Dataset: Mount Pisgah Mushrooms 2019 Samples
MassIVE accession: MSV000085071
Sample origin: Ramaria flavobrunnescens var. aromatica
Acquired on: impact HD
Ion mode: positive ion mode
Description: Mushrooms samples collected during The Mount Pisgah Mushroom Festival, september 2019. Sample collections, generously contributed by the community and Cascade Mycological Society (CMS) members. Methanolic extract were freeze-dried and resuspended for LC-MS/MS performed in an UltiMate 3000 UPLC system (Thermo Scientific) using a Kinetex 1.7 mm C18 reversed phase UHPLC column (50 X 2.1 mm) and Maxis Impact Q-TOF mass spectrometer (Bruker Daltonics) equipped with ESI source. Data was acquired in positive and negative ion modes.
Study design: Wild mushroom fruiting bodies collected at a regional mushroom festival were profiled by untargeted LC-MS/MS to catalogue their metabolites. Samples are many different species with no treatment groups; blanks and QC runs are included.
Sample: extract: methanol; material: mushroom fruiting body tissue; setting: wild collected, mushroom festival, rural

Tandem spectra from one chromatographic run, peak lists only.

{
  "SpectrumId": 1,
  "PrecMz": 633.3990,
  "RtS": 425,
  "ions": [[296.2166, 5], [349.1868, 7], [351.2097, 8], [352.2074, 3], [464.2613, 4], [513.3841, 11], [514.3968, 3], [548.4299, 5], [576.4301, 12], [577.4255, 4], [615.3828, 3], [630.4370, 7], [631.3809, 33], [633.3967, 100]]
}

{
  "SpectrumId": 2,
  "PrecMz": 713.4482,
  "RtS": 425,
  "ions": [[179.1241, 30], [248.2217, 33], [277.2037, 39], [351.2073, 17], [369.2166, 16], [543.2757, 16], [544.3281, 14], [575.5034, 42], [576.5089, 14], [613.4837, 67], [614.4892, 40], [655.3804, 15], [710.4565, 21], [713.4487, 100]]
}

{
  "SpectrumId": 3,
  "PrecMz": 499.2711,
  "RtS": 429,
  "ions": [[84.0149, 4], [109.0762, 4], [123.0562, 4], [162.0301, 4], [181.0606, 6], [212.2161, 4], [242.1952, 4], [246.1711, 4], [264.1842, 6], [296.2097, 21], [337.2691, 4], [364.3489, 9], [497.3753, 7], [499.2709, 100]]
}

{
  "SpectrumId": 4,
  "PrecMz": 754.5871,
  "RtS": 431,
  "ions": [[257.2114, 10], [262.2389, 12], [274.2396, 100], [275.2441, 24], [292.2534, 11], [300.2794, 21], [396.3401, 13], [457.2264, 8], [556.5062, 34], [557.5092, 13], [574.5181, 22], [575.5209, 10], [671.5233, 12], [736.5771, 11]]
}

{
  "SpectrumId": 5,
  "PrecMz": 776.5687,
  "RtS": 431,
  "ions": [[184.0529, 1], [340.2412, 1], [461.1976, 1], [479.2084, 1], [741.5108, 2], [773.4976, 1], [774.4377, 1], [776.5676, 100]]
}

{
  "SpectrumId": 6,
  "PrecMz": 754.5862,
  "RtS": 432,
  "ions": [[257.2126, 13], [260.2242, 7], [274.2402, 100], [275.2434, 23], [292.2530, 10], [300.2781, 16], [318.1931, 7], [396.3411, 10], [457.2286, 9], [556.5058, 26], [557.5082, 10], [558.5230, 7], [574.5161, 14], [671.5274, 14]]
}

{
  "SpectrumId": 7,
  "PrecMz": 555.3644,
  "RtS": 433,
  "ions": [[107.9411, 2], [123.0179, 2], [149.1102, 2], [209.0716, 3], [313.1694, 4], [496.3692, 3], [524.3691, 7], [537.3384, 3], [551.6318, 3], [552.3532, 9], [552.6356, 4], [553.2647, 3], [553.3782, 7], [555.3631, 100]]
}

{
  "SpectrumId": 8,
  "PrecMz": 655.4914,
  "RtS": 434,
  "ions": [[119.0589, 2], [282.2672, 1], [301.2028, 1], [319.2125, 5], [320.2166, 2], [337.2643, 2], [338.2683, 1], [375.2418, 4], [620.4554, 3], [621.4528, 2], [652.4731, 2], [653.4008, 1], [653.4675, 1], [655.4909, 100]]
}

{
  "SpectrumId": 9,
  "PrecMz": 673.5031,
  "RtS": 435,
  "ions": [[121.0773, 2], [261.2115, 2], [313.2585, 2], [333.1926, 2], [335.2100, 9], [337.2645, 4], [339.2892, 3], [391.2371, 4], [392.2365, 2], [575.5006, 8], [576.5034, 3], [671.4863, 38], [671.5920, 2], [673.5031, 100]]
}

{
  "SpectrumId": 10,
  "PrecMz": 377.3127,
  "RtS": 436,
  "ions": [[69.0384, 36], [81.0407, 32], [143.0622, 23], [157.0797, 62], [183.0974, 43], [197.1138, 27], [199.1308, 27], [211.1313, 46], [225.1469, 26], [237.1484, 47], [251.1645, 53], [252.1722, 100], [253.1809, 49], [377.3116, 43]]
}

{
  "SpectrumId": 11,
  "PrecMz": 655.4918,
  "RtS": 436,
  "ions": [[296.2096, 15], [297.2131, 3], [319.2121, 7], [324.2440, 5], [337.2617, 5], [375.2431, 7], [376.2467, 3], [620.4521, 86], [621.4527, 39], [622.4586, 6], [634.4691, 5], [652.4764, 7], [653.4761, 16], [655.4913, 100]]
}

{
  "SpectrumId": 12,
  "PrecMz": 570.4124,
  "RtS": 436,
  "ions": [[310.2986, 2], [311.3062, 2], [328.3304, 2], [520.3742, 3], [524.4048, 9], [525.4126, 4], [538.3840, 4], [552.4043, 73], [553.4062, 26], [554.4059, 5], [568.5683, 3], [570.4120, 100]]
}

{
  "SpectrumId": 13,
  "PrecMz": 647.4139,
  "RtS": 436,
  "ions": [[95.0575, 6], [149.0731, 5], [183.1595, 7], [293.1974, 7], [296.2149, 17], [339.2771, 7], [477.2363, 15], [478.2454, 8], [542.4206, 7], [620.4508, 100], [634.4692, 5], [644.4866, 8], [645.4775, 24], [647.4205, 25]]
}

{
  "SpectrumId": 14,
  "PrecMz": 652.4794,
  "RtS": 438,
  "ions": [[183.1556, 4], [296.2106, 14], [296.2451, 4], [297.2159, 4], [324.2396, 2], [506.4183, 3], [560.4301, 3], [620.4523, 100], [621.4559, 43], [622.4571, 10], [652.4776, 6]]
}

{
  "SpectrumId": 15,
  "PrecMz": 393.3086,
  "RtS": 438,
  "ions": [[109.0770, 4], [197.1158, 4], [199.0908, 5], [211.1295, 6], [215.1245, 4], [224.1374, 5], [227.1254, 4], [241.1440, 7], [253.1433, 15], [254.1500, 4], [267.1631, 7], [268.1686, 100], [269.1731, 22], [393.3082, 60]]
}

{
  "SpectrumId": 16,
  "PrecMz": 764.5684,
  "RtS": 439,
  "ions": [[764.5682, 100]]
}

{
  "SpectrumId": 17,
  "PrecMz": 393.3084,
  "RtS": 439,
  "ions": [[157.0793, 4], [171.0956, 6], [183.0965, 4], [197.1160, 6], [209.1158, 4], [211.1298, 6], [214.1158, 4], [215.1259, 4], [224.1400, 4], [253.1442, 18], [267.1605, 7], [268.1689, 100], [269.1735, 25], [393.3073, 46]]
}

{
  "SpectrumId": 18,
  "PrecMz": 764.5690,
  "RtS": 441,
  "ions": [[482.3058, 1], [764.5679, 100]]
}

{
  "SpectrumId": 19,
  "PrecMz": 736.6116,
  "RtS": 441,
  "ions": [[236.1344, 10], [245.2120, 2], [262.2394, 8], [456.3649, 5], [457.3702, 2], [474.3757, 35], [475.3796, 10], [476.3797, 2], [480.3643, 4], [498.3759, 14], [499.3766, 4], [597.4875, 10], [598.4890, 3], [736.6121, 100]]
}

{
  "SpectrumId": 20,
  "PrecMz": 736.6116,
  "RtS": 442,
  "ions": [[144.0811, 2], [236.1347, 14], [262.2417, 2], [456.3653, 5], [457.3672, 2], [474.3760, 39], [475.3794, 11], [476.3833, 2], [480.3636, 4], [498.3760, 17], [499.3788, 4], [597.4870, 11], [598.4878, 5], [736.6111, 100]]
}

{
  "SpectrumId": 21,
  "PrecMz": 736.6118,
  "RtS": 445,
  "ions": [[236.1339, 14], [237.1384, 2], [456.3629, 6], [474.3757, 41], [475.3777, 12], [476.3847, 3], [480.3648, 5], [481.3679, 2], [498.3757, 15], [499.3774, 4], [597.4875, 10], [598.4946, 3], [637.4791, 2], [736.6114, 100]]
}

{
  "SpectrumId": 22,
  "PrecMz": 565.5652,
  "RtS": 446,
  "ions": [[281.2837, 13], [282.2663, 100], [283.2712, 20], [284.2772, 4], [299.2949, 27], [300.2963, 3], [309.3133, 22], [310.2998, 90], [311.3035, 21], [327.3275, 21], [328.3315, 7], [563.3654, 3], [563.4140, 3], [565.5599, 6]]
}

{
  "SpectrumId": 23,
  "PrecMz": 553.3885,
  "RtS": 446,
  "ions": [[91.0249, 7], [125.0713, 5], [184.8705, 7], [237.0957, 11], [263.1887, 10], [313.1697, 74], [314.1732, 14], [315.1656, 6], [550.6261, 100], [551.3538, 99], [551.6288, 29], [553.3837, 41]]
}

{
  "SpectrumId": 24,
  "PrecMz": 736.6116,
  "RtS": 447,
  "ions": [[144.0795, 2], [236.1345, 17], [237.1386, 2], [456.3648, 6], [457.3685, 2], [474.3752, 41], [475.3783, 10], [476.3819, 2], [480.3633, 6], [498.3771, 16], [499.3814, 5], [597.4886, 8], [598.4915, 3], [736.6116, 100]]
}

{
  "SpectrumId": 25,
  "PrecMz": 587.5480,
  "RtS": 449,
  "ions": [[123.0186, 1], [137.0345, 2], [179.0909, 1], [213.0331, 2], [317.2004, 1], [529.4559, 1], [585.4680, 1], [587.5482, 100]]
}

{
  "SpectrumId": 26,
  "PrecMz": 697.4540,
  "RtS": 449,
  "ions": [[199.0412, 9], [351.2060, 10], [369.2176, 27], [370.2196, 7], [559.4688, 19], [560.4692, 5], [575.5022, 6], [576.5023, 4], [597.4843, 14], [598.4838, 8], [599.5019, 13], [600.5043, 7], [695.4645, 10], [697.4515, 100]]
}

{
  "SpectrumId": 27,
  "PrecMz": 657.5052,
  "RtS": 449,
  "ions": [[109.0754, 2], [265.1095, 2], [284.8036, 2], [319.2162, 5], [320.2216, 2], [336.2427, 2], [353.2777, 2], [366.2984, 2], [375.2440, 2], [654.4377, 3], [654.4724, 4], [655.3882, 2], [655.4941, 38], [657.5060, 100]]
}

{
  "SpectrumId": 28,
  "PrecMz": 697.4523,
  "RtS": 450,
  "ions": [[123.0912, 3], [199.0386, 11], [263.2221, 3], [351.2041, 14], [369.2162, 31], [370.2208, 5], [559.4697, 19], [560.4730, 5], [597.4837, 8], [598.4923, 4], [599.4952, 8], [600.5051, 7], [695.4626, 5], [697.4529, 100]]
}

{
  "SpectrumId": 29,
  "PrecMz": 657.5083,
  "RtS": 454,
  "ions": [[151.1300, 1], [162.0327, 2], [175.0359, 2], [301.1993, 7], [319.2164, 10], [320.2153, 1], [327.2165, 2], [339.2820, 5], [373.2214, 3], [375.2418, 5], [376.2405, 3], [655.3903, 4], [655.4949, 54], [657.5070, 100]]
}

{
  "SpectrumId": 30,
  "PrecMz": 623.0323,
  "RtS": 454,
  "ions": [[331.9445, 6], [353.9471, 4], [393.9670, 16], [395.9578, 4], [413.9693, 8], [415.9667, 12], [455.9790, 11], [457.9807, 5], [475.9893, 17], [477.9828, 25], [540.0040, 85], [541.0043, 9], [558.0158, 26], [623.0310, 100]]
}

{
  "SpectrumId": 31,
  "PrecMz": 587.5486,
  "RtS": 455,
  "ions": [[79.0246, 2], [80.9188, 2], [184.9610, 2], [194.0664, 2], [287.0650, 2], [584.4077, 4], [585.3282, 2], [585.4169, 14], [585.4833, 2], [587.5476, 100]]
}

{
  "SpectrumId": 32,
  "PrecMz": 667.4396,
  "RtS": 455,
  "ions": [[199.0418, 20], [296.2120, 3], [317.2403, 3], [321.1915, 5], [336.2394, 3], [351.2060, 3], [369.2169, 51], [370.2190, 12], [622.0294, 7], [634.4686, 27], [635.4648, 9], [636.4842, 3], [664.4722, 3], [667.4404, 100]]
}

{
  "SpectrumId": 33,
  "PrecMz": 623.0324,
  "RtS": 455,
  "ions": [[289.9308, 7], [290.9155, 6], [331.9421, 8], [393.9625, 12], [413.9740, 12], [415.9678, 9], [455.9871, 20], [475.9897, 19], [477.9866, 39], [540.0038, 82], [541.0010, 6], [558.0198, 19], [620.4459, 9], [623.0331, 100]]
}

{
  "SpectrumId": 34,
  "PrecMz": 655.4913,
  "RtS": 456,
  "ions": [[162.0328, 2], [176.0480, 3], [261.2112, 2], [317.1981, 8], [318.2020, 3], [319.2160, 7], [320.2128, 3], [323.1344, 2], [339.1794, 3], [373.2280, 5], [375.2438, 2], [653.3447, 2], [653.4233, 5], [655.4925, 100]]
}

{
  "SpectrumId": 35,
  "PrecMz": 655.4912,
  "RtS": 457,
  "ions": [[130.0345, 1], [176.0470, 2], [184.8695, 2], [192.9891, 1], [317.1973, 16], [318.2024, 2], [319.2120, 3], [327.2198, 2], [339.1836, 3], [339.2781, 1], [373.2244, 4], [653.3529, 1], [653.4386, 3], [655.4921, 100]]
}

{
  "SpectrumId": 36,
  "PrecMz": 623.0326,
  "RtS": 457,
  "ions": [[331.9442, 10], [351.9544, 8], [393.9622, 14], [413.9717, 11], [415.9659, 7], [455.9807, 18], [475.9893, 17], [477.9846, 21], [540.0054, 76], [541.0050, 10], [558.0134, 31], [620.4483, 15], [621.4500, 8], [623.0338, 100]]
}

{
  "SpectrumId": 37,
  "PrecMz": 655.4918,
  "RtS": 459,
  "ions": [[307.2189, 3], [317.2005, 16], [318.2066, 5], [319.2243, 2], [327.2196, 3], [339.1763, 3], [373.2302, 3], [390.3672, 2], [454.2745, 2], [599.4568, 2], [652.4774, 3], [653.4139, 6], [653.4799, 5], [655.4912, 100]]
}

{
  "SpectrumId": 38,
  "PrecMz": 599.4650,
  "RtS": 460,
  "ions": [[107.0639, 3], [151.0886, 3], [190.8847, 3], [317.1978, 60], [318.2013, 9], [327.1148, 3], [377.2367, 8], [499.3610, 3], [580.4393, 16], [596.3859, 13], [596.5882, 3], [597.3868, 14], [597.5271, 3], [599.4625, 100]]
}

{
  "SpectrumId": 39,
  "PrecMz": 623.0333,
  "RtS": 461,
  "ions": [[296.2106, 15], [296.2452, 10], [393.9652, 12], [413.9707, 9], [415.9634, 9], [455.9804, 15], [475.9928, 16], [477.9840, 32], [540.0040, 84], [541.0058, 9], [558.0173, 23], [620.4537, 46], [621.4549, 20], [623.0323, 100]]
}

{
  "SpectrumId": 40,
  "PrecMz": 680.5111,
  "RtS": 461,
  "ions": [[296.2096, 8], [296.2470, 3], [324.2397, 7], [534.4570, 2], [542.4528, 3], [648.4841, 100], [649.4865, 50], [650.4916, 11], [651.4832, 3], [677.4612, 3], [678.4544, 4], [680.5139, 7]]
}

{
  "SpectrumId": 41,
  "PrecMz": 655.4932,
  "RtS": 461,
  "ions": [[296.2126, 7], [317.1953, 24], [318.2009, 6], [319.2107, 3], [327.2164, 6], [339.1761, 5], [339.2430, 4], [339.2807, 5], [373.2264, 4], [602.4410, 6], [652.4774, 22], [653.4275, 8], [653.4783, 15], [655.4903, 100]]
}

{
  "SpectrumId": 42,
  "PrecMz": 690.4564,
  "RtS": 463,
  "ions": [[185.0261, 9], [199.0373, 3], [213.0189, 3], [277.2052, 3], [296.2119, 5], [558.4182, 2], [575.4940, 4], [597.4983, 4], [662.5042, 20], [663.5024, 5], [687.4429, 3], [687.5259, 4], [688.5240, 4], [690.4562, 100]]
}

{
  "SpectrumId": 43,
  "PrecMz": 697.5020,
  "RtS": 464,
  "ions": [[296.2066, 7], [329.1992, 10], [339.2781, 5], [361.2245, 5], [559.4691, 16], [560.4777, 4], [575.4979, 8], [597.4811, 10], [662.4978, 58], [663.5060, 32], [664.5048, 9], [694.5217, 7], [695.4679, 18], [697.5021, 100]]
}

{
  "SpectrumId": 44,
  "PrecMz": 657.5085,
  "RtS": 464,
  "ions": [[176.0467, 2], [197.0596, 1], [288.9232, 1], [317.1972, 1], [319.2119, 9], [327.2166, 1], [339.1805, 1], [339.2737, 2], [375.2438, 2], [621.4427, 1], [654.4871, 5], [655.3820, 2], [655.4972, 10], [657.5066, 100]]
}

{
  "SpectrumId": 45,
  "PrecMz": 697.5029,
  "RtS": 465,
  "ions": [[329.1994, 27], [337.2628, 6], [339.2777, 5], [361.2284, 11], [417.2547, 7], [418.2560, 4], [559.4695, 8], [575.5081, 6], [597.4883, 11], [598.4828, 4], [599.5076, 4], [662.5004, 8], [663.4951, 3], [697.5040, 100]]
}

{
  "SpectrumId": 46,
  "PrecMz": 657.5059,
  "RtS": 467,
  "ions": [[184.9609, 3], [253.1267, 3], [319.2135, 25], [339.2785, 4], [375.2467, 8], [460.2893, 4], [561.4813, 4], [623.4650, 4], [654.4413, 4], [654.4765, 4], [655.3698, 4], [655.4188, 6], [655.4982, 7], [657.5066, 100]]
}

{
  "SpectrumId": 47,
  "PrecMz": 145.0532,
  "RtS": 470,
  "ions": [[62.8968, 11], [101.0108, 7], [103.9263, 7], [119.0256, 5], [121.9405, 12], [123.9384, 4], [128.0249, 100], [129.0236, 18], [130.0188, 8], [145.0536, 30]]
}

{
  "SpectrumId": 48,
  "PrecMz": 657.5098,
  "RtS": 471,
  "ions": [[176.0446, 8], [184.9616, 3], [209.0570, 3], [319.2158, 21], [321.2307, 3], [339.2773, 4], [375.2504, 3], [623.4572, 3], [654.4155, 3], [654.4833, 5], [655.3858, 8], [655.4885, 4], [655.5995, 3], [657.5073, 100]]
}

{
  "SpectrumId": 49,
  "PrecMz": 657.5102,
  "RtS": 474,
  "ions": [[162.0287, 4], [163.0504, 4], [179.0086, 4], [309.0453, 4], [319.2143, 14], [320.2139, 6], [321.2220, 4], [326.9010, 4], [654.4346, 5], [654.4989, 4], [655.3418, 4], [655.4196, 4], [655.4767, 6], [657.5079, 100]]
}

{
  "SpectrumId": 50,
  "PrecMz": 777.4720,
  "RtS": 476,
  "ions": [[120.9403, 9], [289.2042, 13], [327.2138, 9], [345.2321, 19], [609.4147, 13], [625.4787, 14], [626.4780, 7], [647.4648, 100], [648.4719, 49], [649.4772, 7], [745.4420, 58], [746.4503, 33], [774.6154, 13], [775.6305, 9]]
}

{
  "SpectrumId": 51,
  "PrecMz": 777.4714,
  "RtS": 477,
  "ions": [[162.0325, 5], [289.2051, 5], [327.2197, 5], [345.2353, 18], [625.4869, 18], [626.4869, 8], [637.4796, 10], [647.4645, 100], [648.4697, 52], [649.4673, 9], [745.4403, 46], [746.4462, 31], [774.6281, 9], [775.6238, 8]]
}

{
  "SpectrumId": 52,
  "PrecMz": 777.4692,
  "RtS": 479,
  "ions": [[120.9420, 7], [289.2030, 9], [327.2185, 6], [345.2351, 14], [625.4772, 14], [626.4937, 7], [647.4683, 100], [648.4703, 60], [649.4722, 8], [745.4458, 34], [746.4512, 17], [747.4556, 10], [774.6169, 7], [775.6363, 8]]
}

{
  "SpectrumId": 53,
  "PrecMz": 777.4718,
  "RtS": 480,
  "ions": [[120.9416, 9], [289.2047, 8], [345.2326, 10], [346.2390, 4], [625.4863, 18], [626.4857, 9], [627.4940, 3], [647.4647, 100], [648.4658, 41], [649.4806, 7], [740.4277, 3], [745.4454, 37], [746.4479, 18], [774.6238, 8]]
}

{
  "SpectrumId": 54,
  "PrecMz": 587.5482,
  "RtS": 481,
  "ions": [[146.8902, 3], [162.0299, 5], [176.0386, 4], [184.8699, 3], [184.9605, 5], [195.0806, 3], [242.9179, 3], [343.2080, 3], [585.2780, 3], [585.4435, 3], [585.5281, 3], [587.5493, 100]]
}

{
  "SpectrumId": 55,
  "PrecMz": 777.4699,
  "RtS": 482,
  "ions": [[120.9400, 6], [289.2016, 6], [345.2356, 17], [625.4774, 11], [626.4825, 5], [647.4661, 100], [648.4667, 53], [649.4716, 11], [650.4797, 7], [745.4407, 43], [746.4476, 22], [747.4506, 6], [774.6322, 8], [775.6468, 5]]
}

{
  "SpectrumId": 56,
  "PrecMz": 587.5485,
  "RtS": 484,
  "ions": [[104.9620, 3], [162.9780, 4], [163.8858, 2], [176.0076, 3], [176.0530, 3], [184.9596, 3], [192.9899, 2], [316.9641, 3], [459.3184, 3], [585.3937, 4], [587.5469, 100]]
}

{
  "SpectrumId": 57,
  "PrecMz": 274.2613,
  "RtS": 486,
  "ions": [[84.0513, 6], [105.0452, 8], [106.0609, 9], [155.0623, 7], [203.0689, 6], [254.2352, 13], [256.2447, 18], [274.2615, 100]]
}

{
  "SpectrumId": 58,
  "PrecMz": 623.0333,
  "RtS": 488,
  "ions": [[176.0468, 7], [331.9411, 8], [351.9524, 9], [393.9684, 19], [413.9724, 13], [415.9651, 19], [455.9832, 22], [457.9784, 6], [475.9877, 19], [477.9850, 22], [540.0035, 97], [541.0056, 10], [558.0165, 31], [623.0296, 100]]
}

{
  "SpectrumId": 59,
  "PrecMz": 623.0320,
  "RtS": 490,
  "ions": [[331.9423, 8], [393.9675, 19], [413.9697, 10], [415.9720, 13], [455.9826, 16], [457.9820, 6], [475.9917, 12], [477.9853, 23], [540.0022, 79], [558.0156, 25], [619.4431, 7], [620.4466, 6], [621.4160, 7], [623.0302, 100]]
}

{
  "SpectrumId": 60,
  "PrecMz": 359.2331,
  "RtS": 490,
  "ions": [[133.9943, 7], [184.9620, 10], [191.0182, 5], [359.2314, 100]]
}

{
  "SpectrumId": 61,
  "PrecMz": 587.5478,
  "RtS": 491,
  "ions": [[161.0010, 3], [176.0458, 3], [184.9607, 10], [217.0396, 3], [268.1133, 3], [319.2186, 3], [380.0569, 3], [459.3219, 4], [585.4464, 7], [587.5471, 100]]
}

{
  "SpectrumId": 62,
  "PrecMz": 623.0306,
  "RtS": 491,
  "ions": [[125.9659, 8], [184.9597, 8], [331.9396, 15], [351.9500, 8], [393.9640, 24], [413.9677, 10], [415.9654, 13], [455.9816, 9], [475.9942, 17], [477.9875, 41], [540.0044, 98], [541.0069, 9], [558.0147, 25], [623.0316, 100]]
}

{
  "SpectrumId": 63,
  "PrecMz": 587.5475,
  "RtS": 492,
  "ions": [[86.0669, 3], [184.9604, 7], [253.1299, 3], [299.0400, 3], [346.9524, 3], [459.3221, 3], [585.4500, 12], [585.5232, 4], [587.5474, 100]]
}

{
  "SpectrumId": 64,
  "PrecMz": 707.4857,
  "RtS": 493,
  "ions": [[176.0470, 4], [495.2699, 12], [496.2632, 5], [551.3234, 18], [552.3486, 6], [587.4626, 4], [607.3875, 13], [608.3991, 5], [639.4969, 100], [640.4993, 66], [641.5030, 13], [663.4528, 10], [664.4594, 7], [705.5052, 9]]
}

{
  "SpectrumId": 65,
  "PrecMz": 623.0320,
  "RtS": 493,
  "ions": [[331.9484, 8], [353.9448, 10], [393.9605, 13], [395.9566, 8], [413.9711, 10], [415.9675, 9], [455.9845, 9], [475.9868, 16], [477.9833, 42], [540.0038, 98], [541.0132, 10], [558.0128, 21], [620.4347, 11], [623.0331, 100]]
}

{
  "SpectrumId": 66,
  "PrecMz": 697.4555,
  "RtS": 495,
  "ions": [[80.9187, 28], [82.9161, 16], [120.9412, 5], [575.5076, 13], [576.5091, 8], [597.4844, 14], [598.4868, 7], [599.5054, 6], [613.4796, 5], [639.4968, 100], [640.4992, 40], [641.5057, 8], [694.4705, 5], [697.4472, 14]]
}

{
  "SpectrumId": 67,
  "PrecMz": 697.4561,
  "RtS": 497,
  "ions": [[80.9186, 23], [82.9152, 17], [95.0565, 6], [295.1344, 7], [341.1909, 6], [575.5037, 23], [597.4830, 21], [598.4861, 9], [639.4962, 100], [640.4991, 64], [641.5004, 16], [694.4469, 9], [695.4564, 16], [697.4560, 22]]
}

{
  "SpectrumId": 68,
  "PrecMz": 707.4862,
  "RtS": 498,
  "ions": [[90.9501, 3], [337.2592, 4], [359.2437, 3], [495.2672, 8], [496.2674, 3], [551.3270, 8], [607.3911, 8], [608.3948, 4], [639.4961, 100], [640.4968, 51], [641.5043, 12], [642.5162, 3], [663.4538, 5], [705.5233, 4]]
}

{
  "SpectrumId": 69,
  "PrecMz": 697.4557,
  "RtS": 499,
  "ions": [[80.9190, 26], [82.9160, 14], [575.5016, 10], [576.5058, 5], [597.4849, 14], [598.4899, 9], [639.4961, 100], [640.4991, 50], [641.4960, 6], [694.4453, 4], [694.4872, 5], [695.4631, 6], [695.5263, 5], [697.4502, 7]]
}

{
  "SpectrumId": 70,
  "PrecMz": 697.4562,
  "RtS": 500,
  "ions": [[80.9184, 20], [82.9160, 5], [575.5112, 16], [576.5073, 3], [597.4885, 13], [598.4945, 5], [639.4182, 5], [639.4944, 100], [640.5014, 43], [641.5031, 9], [695.3918, 3], [695.4575, 7], [695.5827, 3], [697.4540, 4]]
}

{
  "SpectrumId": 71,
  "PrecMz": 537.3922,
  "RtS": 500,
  "ions": [[162.0284, 2], [176.0467, 2], [256.2484, 4], [281.2834, 2], [282.2678, 6], [283.2682, 4], [284.2876, 2], [299.2933, 3], [353.1789, 2], [408.7799, 2], [499.2693, 3], [534.2501, 2], [535.3894, 4], [537.3922, 100]]
}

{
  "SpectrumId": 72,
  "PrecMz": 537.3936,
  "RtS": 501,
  "ions": [[123.0242, 2], [160.0171, 2], [176.0492, 4], [184.8732, 2], [184.9587, 2], [210.0357, 2], [242.9255, 2], [281.2835, 2], [282.2662, 8], [283.2599, 2], [299.2979, 3], [318.7777, 2], [535.3312, 4], [537.3927, 100]]
}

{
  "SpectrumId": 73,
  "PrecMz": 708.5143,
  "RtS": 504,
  "ions": [[439.1981, 17], [495.2621, 74], [496.2679, 31], [497.2663, 8], [551.3277, 96], [552.3311, 38], [553.3291, 10], [607.3907, 100], [608.3923, 46], [609.3974, 10], [639.4935, 11], [663.4547, 72], [664.4597, 44], [665.4606, 9]]
}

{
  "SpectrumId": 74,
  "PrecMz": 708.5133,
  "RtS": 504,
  "ions": [[439.1984, 15], [495.2623, 77], [496.2638, 24], [497.2704, 5], [551.3268, 100], [552.3290, 34], [553.3339, 7], [607.3911, 99], [608.3948, 40], [609.3964, 10], [663.4548, 82], [664.4575, 43], [665.4630, 10], [708.5164, 3]]
}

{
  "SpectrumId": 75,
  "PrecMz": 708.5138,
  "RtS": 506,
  "ions": [[439.1973, 17], [440.1978, 3], [495.2636, 86], [496.2656, 27], [497.2691, 6], [551.3264, 96], [552.3292, 37], [553.3320, 5], [607.3911, 100], [608.3934, 42], [609.3984, 7], [663.4555, 83], [664.4576, 44], [665.4604, 11]]
}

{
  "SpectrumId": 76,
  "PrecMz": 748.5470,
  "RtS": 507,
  "ions": [[86.0681, 100], [88.0840, 10], [90.0641, 6], [176.0477, 5], [495.2600, 18], [551.3261, 25], [607.3926, 31], [608.4027, 6], [663.4545, 31], [685.4384, 16], [686.4400, 10], [688.5856, 6], [745.4558, 8], [746.5789, 8]]
}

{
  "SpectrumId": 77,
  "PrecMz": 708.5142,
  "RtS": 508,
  "ions": [[439.1972, 12], [440.2007, 5], [495.2634, 78], [496.2664, 24], [497.2691, 4], [551.3268, 100], [552.3293, 38], [553.3334, 6], [607.3907, 98], [608.3940, 40], [609.3976, 7], [663.4556, 79], [664.4568, 36], [665.4622, 7]]
}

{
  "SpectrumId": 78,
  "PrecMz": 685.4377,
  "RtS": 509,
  "ions": [[683.4310, 1], [685.4373, 100]]
}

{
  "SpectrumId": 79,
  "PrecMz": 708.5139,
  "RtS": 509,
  "ions": [[439.1992, 16], [440.1999, 4], [495.2626, 84], [496.2657, 22], [497.2696, 4], [551.3265, 100], [552.3301, 38], [553.3339, 7], [607.3908, 99], [608.3948, 45], [609.3979, 8], [663.4545, 69], [664.4586, 35], [665.4622, 8]]
}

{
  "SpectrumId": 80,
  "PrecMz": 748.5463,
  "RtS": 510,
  "ions": [[86.0679, 100], [87.0709, 6], [88.0846, 8], [495.2631, 24], [496.2712, 7], [551.3289, 43], [552.3300, 16], [607.3904, 37], [608.3986, 10], [663.4559, 28], [664.4590, 8], [685.4399, 28], [686.4373, 12], [687.4523, 6]]
}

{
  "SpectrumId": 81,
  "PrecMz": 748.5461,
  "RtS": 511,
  "ions": [[86.0680, 100], [87.0704, 13], [88.0833, 14], [495.2603, 30], [496.2632, 8], [551.3259, 32], [552.3311, 11], [607.3922, 29], [608.3967, 12], [663.4512, 40], [664.4629, 15], [685.4388, 22], [686.4459, 11], [748.5450, 4]]
}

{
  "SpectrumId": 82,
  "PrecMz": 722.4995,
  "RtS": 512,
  "ions": [[439.2005, 2], [495.2635, 13], [496.2669, 4], [551.3269, 16], [552.3329, 7], [607.3925, 13], [608.3943, 6], [663.4536, 9], [664.4583, 4], [685.4374, 100], [686.4404, 29]]
}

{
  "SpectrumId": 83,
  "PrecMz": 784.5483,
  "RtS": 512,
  "ions": [[105.0437, 59], [122.0713, 76], [123.0691, 8], [124.0620, 100], [125.0629, 11], [495.2608, 25], [496.2672, 23], [551.3267, 29], [552.3325, 17], [607.3939, 26], [608.3922, 22], [663.4538, 37], [664.4567, 17], [784.5383, 7]]
}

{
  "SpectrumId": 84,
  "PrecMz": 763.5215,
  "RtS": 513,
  "ions": [[90.9485, 4], [101.0441, 100], [102.0446, 7], [192.9931, 5], [226.9380, 6], [498.3747, 19], [500.3907, 7], [672.5243, 12], [673.5255, 19], [674.5380, 4], [685.5596, 8], [686.5633, 5], [760.6098, 48], [761.6077, 31]]
}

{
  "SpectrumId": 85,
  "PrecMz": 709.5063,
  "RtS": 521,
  "ions": [[439.1992, 5], [495.2654, 32], [496.2599, 8], [551.3287, 55], [552.3309, 12], [607.3939, 50], [608.3908, 20], [609.3930, 9], [641.5110, 100], [642.5130, 67], [643.5195, 15], [663.4587, 41], [664.4516, 17], [706.5439, 5]]
}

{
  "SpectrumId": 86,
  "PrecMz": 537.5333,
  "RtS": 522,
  "ions": [[176.0475, 2], [281.2825, 18], [282.2665, 100], [283.2702, 23], [284.2764, 3], [299.2946, 21], [300.2968, 3]]
}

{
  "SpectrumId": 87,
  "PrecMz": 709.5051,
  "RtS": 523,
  "ions": [[176.0455, 4], [439.1975, 5], [495.2610, 25], [496.2633, 6], [551.3280, 25], [552.3247, 5], [607.3905, 28], [608.3896, 10], [641.5103, 100], [642.5143, 56], [643.5200, 13], [663.4575, 19], [664.4587, 11], [665.4588, 4]]
}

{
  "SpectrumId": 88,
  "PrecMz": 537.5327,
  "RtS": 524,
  "ions": [[281.2834, 17], [282.2665, 100], [283.2702, 20], [299.2947, 17], [300.2948, 3], [537.5354, 5]]
}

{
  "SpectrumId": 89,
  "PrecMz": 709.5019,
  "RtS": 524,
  "ions": [[90.9487, 3], [439.1944, 3], [495.2612, 10], [496.2707, 2], [551.3287, 14], [552.3323, 4], [607.3897, 9], [608.3912, 4], [641.5116, 100], [642.5184, 53], [643.5201, 12], [663.4542, 9], [664.4564, 4]]
}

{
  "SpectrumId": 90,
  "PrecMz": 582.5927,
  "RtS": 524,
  "ions": [[176.0476, 3], [281.2816, 28], [282.2670, 100], [283.2711, 18], [299.2952, 44], [300.2994, 9], [537.5351, 19], [538.5377, 10], [539.5403, 4]]
}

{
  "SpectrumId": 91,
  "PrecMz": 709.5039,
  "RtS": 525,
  "ions": [[90.9484, 5], [439.2020, 2], [495.2637, 12], [496.2682, 3], [551.3260, 12], [552.3309, 4], [607.3861, 9], [608.3931, 4], [641.5126, 100], [642.5167, 47], [643.5187, 10], [644.5212, 2], [663.4514, 8], [664.4587, 5]]
}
